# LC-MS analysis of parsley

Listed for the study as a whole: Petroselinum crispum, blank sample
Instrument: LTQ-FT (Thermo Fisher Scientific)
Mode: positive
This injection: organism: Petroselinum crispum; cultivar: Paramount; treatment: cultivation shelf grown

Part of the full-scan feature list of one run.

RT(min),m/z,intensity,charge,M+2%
12.84,867.2346,3.5e4,-,-
12.84,425.2962,3.3e4,-,-
12.84,368.5908,2.9e4,-,-
12.88,614.3048,9.7e4,-,-
12.88,691.0906,8.6e4,-,-
12.88,552.8762,8.5e4,-,-
12.88,1117.3868,8.2e4,2,-
12.88,382.0822,7.8e4,-,-
12.88,750.2043,7.0e4,-,-
12.88,1120.6136,6.8e4,-,-
12.88,1369.9729,6.3e4,2,-
12.88,1124.1133,6.3e4,-,-
12.88,675.7499,5.5e4,-,-
12.88,502.6237,4.4e4,-,-
12.88,1288.4481,3.7e4,1,-
12.88,1343.8817,3.4e4,-,-
12.88,483.0720,3.3e4,-,-
12.88,416.1759,3.3e4,-,-
12.88,674.4834,3.2e4,-,-
12.88,1353.9929,3.2e4,-,-
12.88,687.2437,3.2e4,-,-
12.88,307.1014,3.1e4,-,-
12.88,1351.4611,2.9e4,-,-
12.88,751.7709,2.9e4,-,-
12.88,1118.8730,2.8e4,-,-
12.91,523.1864,1.1e5,-,-
12.91,1198.4120,1.1e5,2,-
12.91,614.2952,8.0e4,-,-
12.91,552.8687,6.9e4,-,-
12.91,289.0916,6.5e4,-,-
12.91,829.2817,6.4e4,1,-
12.91,1009.3444,5.9e4,1,-
12.91,1127.6353,5.8e4,-,-
12.91,502.6147,5.6e4,-,-
12.91,1108.3815,5.4e4,2,-
12.91,1279.4393,5.1e4,2,-
12.91,1122.3606,5.1e4,-,-
12.91,552.8579,4.9e4,-,-
12.91,614.2821,4.7e4,-,-
12.91,973.3244,4.6e4,1,-
